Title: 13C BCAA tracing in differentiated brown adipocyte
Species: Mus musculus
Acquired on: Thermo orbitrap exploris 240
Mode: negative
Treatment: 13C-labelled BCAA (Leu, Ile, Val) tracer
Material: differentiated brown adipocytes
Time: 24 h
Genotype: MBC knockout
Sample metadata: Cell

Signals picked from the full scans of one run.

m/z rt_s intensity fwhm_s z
286.929 69 2.6e5 18 -
201.071 69 2.5e5 14 -
422.858 69 1.7e5 11 -
201.007 69 1.6e5 11 -
166.062 69 1.1e5 15 -
305.994 69 9.4e4 8 -
416.866 70 9.4e5 10 -
365.020 70 9.0e5 9 -
203.086 70 8.8e5 14 -
190.941 70 6.2e5 8 -
384.901 70 5.8e5 10 -
211.038 70 4.4e5 8 -
291.900 70 3.6e5 15 -
277.923 70 3.0e5 18 -
262.884 70 2.5e5 18 -
333.885 70 1.7e5 19 -
144.966 70 1.7e5 4 -
92.928 70 1.5e5 28 -
133.051 70 1.5e5 5 -
630.805 70 1.4e5 10 -
175.061 70 1.4e5 25 -
632.801 70 1.4e5 10 -
458.851 70 9.9e4 17 -
367.017 70 6.1e5 9 -
405.890 70 4.6e5 12 -
101.024 70 3.4e5 12 -
79.957 70 2.8e5 34 -
264.881 70 2.7e5 19 -
487.867 70 2.4e5 14 -
508.313 70 2.1e5 8 -
425.059 70 2.0e5 8 -
218.050 70 2.0e5 6 -
190.936 70 2.0e5 8 -
323.010 70 2.0e5 11 -
210.950 70 1.4e5 29 -
180.842 70 1.3e5 7 -
369.014 70 1.2e5 13 -
476.822 70 1.1e5 9 -
119.053 71 7.2e5 3 -
188.960 71 5.2e5 11 -
290.860 71 2.3e5 5 -
182.825 71 2.2e5 3 -
248.874 71 2.0e5 5 -
294.855 71 1.9e5 4 -
460.848 71 1.7e5 18 -
325.007 71 1.6e5 11 -
141.915 71 1.6e5 4 -
179.871 71 1.6e5 7 -
287.940 71 1.2e5 8 -
325.035 71 1.2e5 19 -
308.832 71 1.2e5 3 -
335.850 71 8.6e4 5 -
163.896 72 1.0e6 6 -
190.953 72 8.4e5 14 -
292.858 72 3.3e5 5 -
423.062 72 2.4e5 12 -
143.913 72 1.9e5 8 -
306.156 72 1.7e5 7 -
181.868 72 1.5e5 4 -
202.977 72 1.5e5 13 -
178.844 72 1.5e5 5 -
97.041 72 1.1e5 12 -
483.134 73 1.8e5 9 -
185.013 73 1.5e5 8 -
485.132 73 1.4e5 10 -
293.125 73 1.3e5 7 -
193.072 73 1.3e5 9 -
266.878 73 1.1e5 16 -
360.903 73 9.9e4 19 -
94.925 73 8.9e4 24 -
501.844 73 7.3e4 6 -
120.053 74 7.0e5 3 -
203.087 74 6.8e5 24 -
351.010 74 1.5e5 13 -
269.080 74 1.3e5 10 -
203.055 74 1.0e5 7 -
75.009 74 9.4e4 3 -
203.088 75 4.2e5 3 -
296.099 75 1.9e5 9 -
422.078 75 1.8e5 10 -
135.065 75 1.5e5 9 -
202.111 75 1.4e5 17 -
295.991 75 1.2e5 7 -
120.047 75 1.1e5 9 -
135.921 75 8.9e4 24 -
120.052 76 3.2e5 7 -
364.987 76 1.8e5 11 -
204.924 76 1.5e5 24 -
348.020 76 1.4e5 10 -
120.040 76 7.9e4 24 -
293.176 77 8.0e5 11 1
202.051 77 7.1e5 13 -
91.059 77 6.4e5 30 -
356.171 77 5.0e5 10 -
202.065 77 2.8e5 34 -
113.991 77 2.6e5 14 -
342.993 77 1.7e5 13 -
329.153 77 1.4e5 5 -
214.033 77 1.4e5 10 -
202.105 77 1.0e5 6 -
